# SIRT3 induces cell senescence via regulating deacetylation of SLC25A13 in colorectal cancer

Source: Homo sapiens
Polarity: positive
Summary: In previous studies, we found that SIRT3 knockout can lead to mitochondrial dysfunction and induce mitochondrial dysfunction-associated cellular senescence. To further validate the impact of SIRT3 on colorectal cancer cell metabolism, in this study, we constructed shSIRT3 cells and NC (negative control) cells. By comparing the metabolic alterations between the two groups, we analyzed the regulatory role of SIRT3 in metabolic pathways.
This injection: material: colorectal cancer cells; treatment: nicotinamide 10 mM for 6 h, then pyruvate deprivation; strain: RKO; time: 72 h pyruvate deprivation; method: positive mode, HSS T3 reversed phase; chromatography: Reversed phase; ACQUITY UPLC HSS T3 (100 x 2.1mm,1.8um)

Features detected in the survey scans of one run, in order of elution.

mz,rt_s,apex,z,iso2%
302.1330,194,3.7e5,-,-
119.0351,194,3.6e5,-,-
98.9842,195,3.1e6,-,-
87.0999,195,2.0e6,-,-
104.0705,195,1.4e6,-,-
298.0939,195,9.6e5,-,-
155.0695,195,4.1e5,-,-
167.0807,195,3.7e5,-,-
156.0760,196,2.9e6,1,-
88.0759,196,2.3e6,-,-
138.0656,196,4.4e5,-,-
260.1954,197,7.5e5,-,-
971.1418,197,7.4e5,1,-
227.1014,197,4.4e5,-,-
322.0752,198,5.1e5,-,-
132.0959,199,1.5e6,-,-
108.0443,199,1.3e6,-,-
386.0450,199,7.2e5,-,-
132.0937,199,5.7e5,-,-
101.0345,199,4.2e5,-,-
131.0698,199,3.5e5,-,-
166.0716,199,3.3e6,-,-
503.9238,199,4.4e5,-,-
85.0843,200,2.1e6,-,-
235.9602,200,6.0e5,-,-
304.1123,200,4.5e5,-,-
155.0807,200,4.0e5,-,-
102.0549,201,3.7e6,-,-
111.0439,201,9.8e5,-,-
154.0857,201,4.6e5,-,-
136.0751,202,5.1e6,-,-
123.0437,203,3.2e6,-,-
366.0945,203,1.6e6,-,-
349.0524,203,8.6e5,-,-
112.0755,203,8.5e5,-,-
122.0597,203,7.5e5,-,-
140.0699,203,7.2e5,-,-
269.1118,203,4.5e5,-,-
166.0855,203,3.9e5,-,-
90.0551,204,2.8e6,-,-
405.0072,204,1.1e6,1,-
119.0488,205,1.9e6,-,-
187.0785,205,3.9e5,-,-
169.0851,205,3.4e5,-,-
269.1422,206,1.8e6,1,-
102.0549,207,3.5e6,-,-
205.0631,207,6.4e5,-,-
271.2253,207,4.6e5,-,-
141.0151,207,4.4e5,-,-
630.0672,208,3.9e6,-,-
141.9579,208,2.5e6,-,-
95.0492,208,1.9e6,-,-
223.0736,208,4.5e5,-,-
202.1791,208,2.6e6,1,-
87.0806,208,2.5e6,-,-
660.9963,208,1.9e6,-,-
610.0903,208,1.2e6,-,-
86.0994,208,7.9e5,-,-
175.1069,208,7.0e5,-,-
218.9576,208,3.8e5,-,-
132.0961,209,2.1e6,-,-
121.0645,209,1.6e6,-,-
625.1120,209,5.0e5,-,-
246.1435,209,4.4e5,-,-
89.9400,209,3.9e5,-,-
86.0704,209,3.5e5,-,-
132.0518,210,8.3e5,-,-
119.0334,210,4.2e5,-,-
81.0702,211,5.4e6,-,-
119.0488,211,2.7e6,-,-
132.1501,211,7.6e5,-,-
297.0810,211,3.4e5,-,-
186.0752,212,3.3e6,-,-
144.0649,212,2.8e6,-,-
127.0750,212,4.1e5,-,-
572.0644,212,3.6e5,-,-
138.0542,213,3.2e6,-,-
126.0545,213,2.2e6,-,-
631.0706,213,9.4e5,-,-
182.0720,213,4.4e5,-,-
207.9655,213,3.7e5,-,-
118.0860,214,3.1e6,-,-
95.0492,214,2.2e6,-,-
219.0787,214,4.7e5,-,-
237.0893,214,4.2e5,-,-
426.9889,214,3.5e5,-,-
190.0700,215,7.0e5,-,-
652.0487,215,3.7e5,-,-
132.1060,216,2.2e6,-,-
321.1638,216,6.7e5,-,-
132.1114,216,6.5e5,-,-
470.1413,216,3.9e5,-,-
85.0286,217,2.7e6,1,-
121.0644,217,1.9e6,1,-
206.0472,217,5.1e5,-,-
233.1119,218,4.0e6,1,-
138.0542,218,2.9e6,-,-
219.1328,218,2.2e6,-,-
118.0860,219,3.1e6,-,-
109.0759,219,3.8e5,-,-
706.0602,219,3.5e5,-,-
115.0751,220,6.2e5,-,-
646.0367,220,3.7e5,-,-
132.0972,221,3.8e6,-,-
102.0913,221,3.0e6,-,-
96.0445,221,1.5e6,-,-
440.1308,221,8.0e5,-,-
180.0647,221,7.0e5,-,-
86.0933,221,5.7e5,-,-
166.0715,222,4.8e6,1,8
141.9580,222,3.6e6,-,-
147.0433,222,2.7e6,-,-
662.0024,222,1.2e6,-,-
159.0270,222,9.3e5,-,-
96.8410,222,3.9e5,-,-
75.0317,222,3.4e5,-,-
95.0492,223,2.7e6,-,-
154.0830,223,1.5e6,-,-
118.0860,223,3.0e6,-,-
418.3140,223,3.9e5,-,-
132.0973,224,4.3e6,-,-
282.1181,224,2.3e6,1,-
263.1951,224,2.1e6,-,-
132.0516,224,1.6e6,-,-
132.0961,225,4.9e6,-,-
134.1055,225,3.1e6,-,-
86.0993,225,9.2e5,-,-
182.0718,225,6.3e5,-,-
376.1694,225,3.7e5,-,-
172.0596,225,3.4e5,-,-
132.1078,226,2.8e6,-,-
132.1091,226,1.4e6,-,-
132.0534,226,1.3e6,-,-
99.0553,226,5.3e5,-,-
313.1741,226,5.2e5,-,-
456.1353,226,4.6e5,-,-
155.0807,226,4.2e5,-,-
132.0894,227,5.1e5,-,-
263.1586,228,9.7e5,-,-
150.0577,228,4.3e5,-,-
90.0551,229,3.5e6,-,-
102.0549,229,3.5e6,-,-
344.1085,229,8.8e5,-,-
223.0736,229,4.0e5,-,-
625.1117,229,3.7e5,-,-
153.0399,231,4.2e5,-,-
102.0913,231,3.6e6,-,-
247.1274,231,1.0e6,-,-
182.0712,231,7.6e5,-,-
325.0413,231,6.4e5,-,-
613.1556,234,3.3e6,1,12
98.9842,234,2.0e6,-,-
363.1529,234,1.8e6,1,-
137.0591,234,1.1e6,-,-
183.0772,234,8.0e5,-,-
103.0541,234,5.9e5,-,-
156.1012,234,4.2e5,-,-
506.1145,234,3.8e5,-,-
789.1580,235,3.5e6,1,10
118.0859,235,3.4e6,-,-
308.0792,235,2.9e6,2,-
121.0644,235,2.7e6,1,-
204.0621,235,1.1e6,-,-
109.0646,235,5.6e5,-,-
118.0648,235,5.0e5,-,-
300.1537,235,4.0e5,-,-
362.1534,235,3.5e5,-,-
313.1376,236,4.7e5,-,-
610.6205,236,4.2e5,-,-
77.0387,236,3.9e5,-,-
132.0650,237,4.7e6,1,-
154.0466,237,1.0e6,-,-
90.0551,238,3.5e6,-,-
233.1483,239,9.9e5,-,-
295.0942,240,5.2e5,-,-
277.0838,240,4.6e5,-,-
259.1023,240,4.4e5,-,-
374.1189,241,4.1e5,-,-
138.0543,242,2.2e6,-,-
283.1274,242,3.4e5,-,-
397.0824,243,6.4e5,-,-
297.1065,243,4.0e5,-,-
117.0544,244,1.2e6,-,-
108.0442,245,1.1e6,-,-
237.0896,247,4.9e5,-,-
264.1427,247,4.5e5,-,-
424.0994,248,1.1e6,-,-
308.0896,248,4.1e5,-,-
221.0579,250,3.5e6,1,-
243.0398,251,6.2e5,-,-
87.0636,252,3.5e5,-,-
98.9842,255,2.4e6,-,-
310.1380,255,7.4e5,-,-
118.0496,255,6.4e5,-,-
332.0736,256,1.6e6,-,-
100.0393,256,1.3e6,-,-
140.0699,256,6.8e5,-,-
270.1433,257,5.8e5,-,-
88.0233,257,4.1e5,-,-
137.0452,258,4.9e6,-,-
